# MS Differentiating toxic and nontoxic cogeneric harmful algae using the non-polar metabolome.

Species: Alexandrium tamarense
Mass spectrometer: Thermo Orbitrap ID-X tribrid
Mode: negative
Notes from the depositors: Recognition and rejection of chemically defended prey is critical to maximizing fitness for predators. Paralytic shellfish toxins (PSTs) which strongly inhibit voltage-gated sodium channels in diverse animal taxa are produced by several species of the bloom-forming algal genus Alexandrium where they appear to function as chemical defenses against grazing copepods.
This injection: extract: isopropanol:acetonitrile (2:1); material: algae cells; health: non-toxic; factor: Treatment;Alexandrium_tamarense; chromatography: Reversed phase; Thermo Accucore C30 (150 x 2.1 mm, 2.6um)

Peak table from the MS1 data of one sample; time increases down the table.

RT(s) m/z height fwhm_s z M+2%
174 803.198 3.0e5 3 - -
174 665.381 2.8e5 3 1 -
174 868.486 2.5e5 6 - -
174 912.502 2.3e5 5 - -
174 913.474 2.0e5 6 - -
174 825.480 1.5e5 3 - -
174 1032.546 1.0e5 3 - -
174 725.439 9.8e4 4 - -
175 975.533 4.2e5 3 1 -
175 739.479 4.0e5 6 1 -
175 723.484 3.3e5 3 1 -
175 639.447 3.2e5 3 - -
175 679.396 2.8e5 4 1 -
175 462.359 2.7e5 3 - -
175 833.484 2.2e5 3 1 -
175 945.480 1.8e5 5 - -
175 794.488 1.2e5 7 - -
175 1162.920 1.1e5 6 - -
175 680.474 8.1e4 4 - -
176 711.423 3.4e5 4 1 -
176 887.499 2.0e5 4 - -
176 1665.958 1.5e5 9 - -
176 1634.049 1.4e5 2 - -
176 405.017 1.1e5 6 - -
176 505.011 9.0e4 5 - -
176 1566.965 7.7e4 3 - -
176 299.099 2.5e5 11 - -
176 678.495 1.6e5 4 - -
176 1262.913 1.4e5 4 - -
176 1112.923 9.1e4 8 - -
177 895.590 4.5e5 4 1 16
177 772.491 2.4e5 4 1 -
177 778.457 1.8e5 4 - -
177 898.627 1.6e5 4 1 -
177 259.002 1.3e5 16 - -
177 1047.552 1.1e5 2 - -
177 932.551 1.0e5 3 1 -
177 999.536 1.0e5 2 1 -
177 174.956 8.1e4 5 - -
177 746.414 7.5e4 3 - -
177 481.363 2.4e5 4 1 -
177 770.543 1.5e5 3 - -
177 159.975 1.5e5 4 - -
177 345.104 1.2e5 10 - -
177 1002.689 1.2e5 4 1 -
177 670.482 8.5e4 4 - -
177 244.986 8.4e4 6 - -
177 337.029 7.9e4 6 - -
178 403.346 3.2e5 3 1 28
178 527.353 2.9e5 4 1 -
178 465.432 2.8e5 3 1 -
178 781.752 2.6e5 3 1 16
178 623.453 2.3e5 4 1 -
178 764.532 1.9e5 3 1 -
178 664.479 1.7e5 5 - -
178 241.011 1.4e5 3 - -
178 391.001 1.3e5 6 - -
178 732.467 1.2e5 3 - -
178 876.563 1.2e5 3 - -
178 192.989 1.0e5 19 - -
178 748.498 1.0e5 5 - -
178 793.454 9.1e4 6 - -
178 878.591 9.0e4 2 - -
178 204.989 8.9e4 7 - -
178 226.995 8.7e4 4 - -
178 850.569 8.5e4 3 - -
178 883.483 2.9e5 2 1 -
178 1000.556 1.4e5 4 - -
178 787.522 1.0e5 4 - -
178 789.478 9.9e4 5 - -
178 867.559 9.6e4 4 1 -
178 453.359 8.1e4 6 - -
178 894.551 7.9e4 9 - -
178 473.005 7.7e4 33 - -
179 814.548 2.7e5 4 1 -
179 667.396 1.2e5 3 1 -
179 1050.689 1.0e5 4 1 -
179 955.648 8.7e4 6 1 -
179 926.601 3.7e5 4 1 18
179 1609.992 1.3e5 4 1 -
179 668.510 9.4e4 4 - -
179 913.601 8.1e4 5 - -
180 856.485 3.0e5 3 1 -
180 695.510 2.7e5 6 1 -
180 793.490 2.1e5 3 - -
180 827.496 1.6e5 5 1 -
180 618.458 1.2e5 3 - -
180 686.477 1.2e5 4 - -
180 1062.926 1.0e5 21 - -
180 911.622 7.8e4 8 1 -
180 898.573 7.6e4 6 - -
181 796.559 1.8e5 5 1 -
181 346.177 1.5e5 4 - -
181 883.627 1.3e5 6 1 -
181 1052.536 1.1e5 3 - -
181 865.492 9.7e4 3 - -
181 832.615 9.5e4 3 - -
181 866.495 8.7e4 3 - -
181 846.461 8.4e4 3 - -
181 835.501 4.6e5 4 1 -
181 828.518 2.3e5 4 1 -
181 905.471 2.0e5 4 1 -
181 941.516 1.3e5 3 - -
181 867.490 9.1e4 4 - -
181 300.992 8.5e4 13 - -
181 1675.976 8.4e4 3 1 -
182 773.500 3.4e5 6 1 -
182 940.513 3.4e5 4 1 -
182 1005.502 1.5e5 5 1 -
182 702.443 1.4e5 4 - -
182 1776.008 1.4e5 2 1 -
182 826.570 9.5e4 3 - -
182 794.494 8.5e4 3 - -
182 741.495 8.3e4 3 - -
182 194.989 7.7e4 8 - -
182 1771.114 3.7e5 3 1 66
182 689.463 2.5e5 7 1 -
183 1769.103 1.7e5 3 1 -
183 1869.133 1.5e5 3 1 90
183 966.588 1.3e5 4 1 -
183 368.999 7.8e4 11 - -
183 497.025 7.6e4 7 - -
183 846.574 3.9e5 4 1 -
183 1044.604 2.8e5 3 1 -
183 373.010 1.7e5 27 - -
183 1051.255 1.2e5 3 - -
183 437.023 1.1e5 19 - -
183 1908.237 1.0e5 3 1 -
183 276.992 9.0e4 11 - -
183 1312.910 8.2e4 13 - -
183 1362.907 7.7e4 11 - -
183 533.043 7.7e4 12 - -
184 931.689 1.9e5 4 1 -
184 547.022 8.5e4 13 - -
184 433.012 8.5e4 20 - -
184 551.033 8.5e4 21 - -
184 735.469 8.2e4 4 - -
184 209.004 7.5e4 18 - -
184 791.496 1.9e5 4 1 -
184 897.570 1.4e5 7 - -
184 1212.916 1.4e5 13 1 -
184 537.018 8.4e4 12 - -
184 1161.605 8.1e4 3 - -
185 883.483 3.8e5 3 1 18
185 781.478 2.9e5 3 1 -
185 764.436 2.7e5 3 1 27
185 695.428 1.3e5 3 - -
185 881.575 1.2e5 4 - -
185 663.401 1.0e5 3 - -
185 958.567 8.9e4 2 - -
185 351.008 8.8e4 8 - -
185 785.485 8.0e4 3 - -
186 704.495 3.6e5 4 1 -
186 832.476 1.3e5 4 - -
186 814.530 1.3e5 4 1 -
186 792.473 1.2e5 2 1 -
186 927.617 1.1e5 3 - -
186 194.989 1.0e5 7 - -
186 804.481 1.0e5 3 - -
186 832.513 1.0e5 4 - -
186 1047.605 1.0e5 5 1 -
186 358.994 9.6e4 13 - -
186 213.015 9.3e4 6 - -
186 700.492 8.9e4 4 - -
186 1016.550 8.8e4 6 - -
186 673.468 8.7e4 11 - -
186 502.355 8.6e4 4 - -
186 1774.131 8.6e4 4 1 -
186 1543.056 4.1e5 3 1 62
186 383.189 3.4e5 3 - -
186 1578.130 1.4e5 3 1 -
186 858.501 1.3e5 6 1 -
186 286.993 9.2e4 4 - -
186 332.998 9.0e4 7 - -
186 1687.093 8.7e4 3 - -
186 941.505 8.5e4 4 - -
187 760.454 2.0e5 4 1 -
187 896.517 1.7e5 3 1 -
187 283.265 1.4e5 5 - -
187 969.524 1.4e5 4 1 -
187 669.404 1.2e5 4 1 -
187 795.506 1.2e5 3 - -
187 455.014 1.1e5 9 - -
187 740.457 9.9e4 6 - -
187 848.504 7.5e4 4 - -
187 788.486 3.2e5 4 - -
187 1708.172 2.4e5 3 1 39
187 897.643 2.0e5 4 1 -
187 1253.774 1.7e5 3 1 -
187 866.556 1.6e5 5 1 42
187 471.400 1.5e5 4 - -
187 855.595 1.4e5 4 1 -
187 973.511 1.3e5 3 - -
187 1003.529 1.1e5 3 1 -
187 669.452 8.8e4 3 - -
187 601.029 8.3e4 33 - -
188 944.572 2.2e5 6 1 -
188 921.499 8.5e4 3 - -
188 739.454 2.4e5 4 - -
188 696.542 2.1e5 6 1 -
188 487.020 1.0e5 16 - -
188 750.514 8.8e4 4 - -
188 829.511 8.1e4 4 - -
189 768.527 2.4e5 4 1 -
189 1663.093 1.5e5 2 1 -
189 519.027 8.4e4 14 - -
189 593.406 4.5e5 4 1 29
189 1055.595 2.1e5 3 1 29
189 741.471 1.8e5 5 1 -
189 323.013 1.4e5 18 - -
189 933.499 1.1e5 5 - -
189 541.370 9.0e4 3 - -
190 158.975 3.9e5 3 - -
190 811.465 3.4e5 3 - -
190 1559.980 3.3e5 3 1 45
190 975.533 2.5e5 2 1 -
190 615.463 2.3e5 3 - -
190 1003.564 2.0e5 2 - -
190 1131.667 1.7e5 3 1 -
190 1595.054 1.3e5 3 1 59
190 776.553 1.0e5 4 - -
190 985.519 8.9e4 3 1 -
191 693.418 2.9e5 3 1 -
191 649.411 1.8e5 3 - -
191 409.311 1.8e5 4 - -
191 920.647 1.1e5 5 1 -
191 728.459 9.9e4 5 - -
191 692.422 7.6e4 2 - -
191 839.564 4.6e5 7 1 -
191 831.455 4.3e5 3 1 -
191 950.529 3.5e5 3 1 -
191 1527.943 3.2e5 3 1 39
191 879.503 2.9e5 4 1 -
191 911.585 2.7e5 4 1 -
191 231.932 1.3e5 3 - -
191 914.579 8.8e4 4 - -
192 807.483 3.4e5 2 1 39
192 789.483 2.7e5 3 1 -
192 931.488 2.1e5 2 1 -
192 858.574 1.4e5 3 - -
192 711.505 1.1e5 7 1 -
192 1590.025 1.1e5 2 1 -
192 399.009 9.2e4 7 - -
192 981.580 9.1e4 2 1 -
192 577.483 9.0e4 3 - -
192 979.635 8.0e4 4 - -
192 741.495 7.6e4 7 - -
192 583.001 7.5e4 6 - -
192 666.495 2.2e5 4 1 -
192 485.433 1.8e5 3 1 -
193 1635.065 3.1e5 3 1 67
193 1689.109 4.5e5 3 1 63
193 846.559 1.0e5 4 1 -
194 1915.200 8.5e4 3 1 43
194 788.486 2.1e5 4 - -
194 856.560 1.5e5 3 1 -
194 1709.114 1.3e5 2 1 -
194 1065.271 1.1e5 3 1 -
194 856.573 1.1e5 3 1 -
194 1856.180 7.5e4 2 1 -
195 459.327 1.4e5 3 - -
195 869.612 1.3e5 4 - -
195 565.520 1.1e5 2 - -
195 908.747 7.7e4 3 - -
196 878.601 8.7e4 4 1 -
196 1257.686 8.3e4 4 1 -
197 818.496 2.0e5 4 1 -
197 1034.525 8.7e4 5 1 -
197 792.491 8.6e4 5 - -
197 756.542 1.8e5 6 1 25
197 772.491 1.6e5 4 1 -
197 1639.094 1.5e5 4 1 66
197 790.549 9.2e4 4 1 -
197 757.528 9.0e4 5 - -
198 757.545 1.5e5 3 1 -
198 791.488 2.3e5 5 - -
198 173.436 1.5e5 9 - -
199 718.511 2.8e5 6 1 -
199 756.530 1.3e5 6 1 -
199 650.500 1.2e5 4 - -
199 609.427 1.0e5 6 - -
199 830.495 7.7e4 6 1 -
199 823.245 7.5e4 5 - -
199 1422.994 1.3e5 3 1 71
199 1656.118 1.2e5 5 1 -
200 789.483 2.4e5 5 1 -
200 779.487 1.4e5 4 1 -
200 760.558 1.0e5 4 1 -
200 451.002 8.2e4 5 - -
200 930.542 8.2e4 7 1 -
201 549.433 2.0e5 4 1 -
201 695.433 1.3e5 4 1 -
201 469.030 1.1e5 10 - -
201 569.022 7.5e4 13 - -
201 646.490 4.6e5 4 1 -
201 625.422 2.5e5 5 1 -
201 1587.064 8.7e4 3 - -
201 465.018 8.4e4 8 - -
202 259.002 1.3e5 8 - -
202 952.539 1.1e5 3 - -
202 323.013 1.0e5 9 - -
202 391.001 9.9e4 11 - -
202 710.558 8.6e4 4 2 -
202 835.482 8.3e4 2 - -
202 890.600 3.4e5 3 1 -
202 985.519 2.3e5 6 1 17
202 423.007 1.1e5 9 - -
202 670.482 8.8e4 3 - -
203 1001.514 3.7e5 4 1 27
203 667.479 3.5e5 5 1 -
203 1559.067 2.5e5 3 1 53
203 192.989 1.4e5 7 - -
203 880.595 9.9e4 3 1 -
203 821.553 8.8e4 3 - -
203 218.989 8.4e4 9 - -
203 858.574 8.1e4 4 - -
203 901.493 8.1e4 4 - -
203 874.605 8.0e4 7 - -
203 473.364 7.6e4 4 - -
203 1576.009 4.4e5 3 1 47
203 823.477 1.7e5 3 - -
203 923.476 1.4e5 4 1 -
203 887.425 1.2e5 3 - -
203 455.014 1.0e5 11 - -
203 1597.992 9.8e4 3 - -
203 741.472 8.2e4 11 - -
203 641.418 8.1e4 7 - -
203 220.984 8.0e4 13 - -
203 419.032 8.0e4 12 - -
203 755.487 7.9e4 3 - -
203 1096.655 7.8e4 4 1 -
203 501.036 7.7e4 13 - -
204 308.998 1.2e5 14 - -
204 156.981 1.1e5 5 - -
204 676.479 1.1e5 4 1 -
204 458.397 3.9e5 4 1 -
204 579.416 1.3e5 3 - -
204 993.664 1.3e5 3 1 -
204 1016.551 1.2e5 3 1 -
204 368.999 8.9e4 14 - -
204 387.026 8.3e4 16 - -
204 545.026 7.8e4 8 - -
204 367.003 7.6e4 7 - -
205 863.564 2.7e5 4 1 -
205 949.534 2.5e5 4 1 -
205 1010.854 1.4e5 3 1 -
205 293.176 1.4e5 11 - -
205 355.019 1.3e5 12 - -
205 805.560 1.1e5 4 - -
205 1445.755 9.0e4 7 - -
205 194.989 8.6e4 9 - -
205 349.012 8.5e4 6 - -
206 509.395 3.9e5 3 1 -
206 651.484 3.9e5 5 1 -
206 861.585 3.7e5 4 1 15
206 159.975 3.0e5 5 - -
206 793.511 2.4e5 4 - -
206 792.563 1.8e5 3 1 -
206 971.554 1.6e5 2 1 -
206 1351.689 1.3e5 2 1 -
206 291.008 1.2e5 8 - -
206 1237.693 1.1e5 3 - -
206 1006.578 1.0e5 3 1 -
206 683.420 9.8e4 4 - -
206 573.419 9.2e4 3 - -
206 383.014 9.1e4 9 - -
206 226.995 9.1e4 7 - -
206 505.011 8.9e4 11 - -
206 715.039 7.8e4 12 - -
206 497.025 7.5e4 10 - -
206 654.487 2.2e5 3 1 -
206 602.446 2.0e5 3 - -
206 533.389 1.7e5 3 - -
206 507.479 1.6e5 3 - -
206 778.493 1.5e5 3 - -
206 680.430 1.5e5 2 - -
206 341.004 1.4e5 12 - -
206 878.600 1.3e5 4 1 -
206 744.482 9.6e4 3 - -
206 689.463 8.8e4 3 - -
206 351.008 8.3e4 6 - -
206 619.020 8.3e4 3 - -
207 792.526 3.5e5 6 1 -
207 975.533 3.3e5 4 - -
207 811.464 3.1e5 4 - -
207 672.488 1.3e5 6 - -
207 807.574 7.5e4 3 - -
207 868.595 4.6e5 4 1 19
207 851.564 2.1e5 4 1 -
207 231.932 1.6e5 3 - -
207 1003.564 1.4e5 6 - -
207 1553.991 1.2e5 4 - -
207 888.570 1.1e5 3 - -
207 870.546 8.6e4 2 - -
208 1161.892 4.2e5 2 1 -
208 1580.008 1.0e5 4 1 -
208 1633.008 1.1e5 4 - -
208 1614.028 1.1e5 2 - -
208 1537.049 9.5e4 4 1 -
208 807.538 7.9e4 3 - -
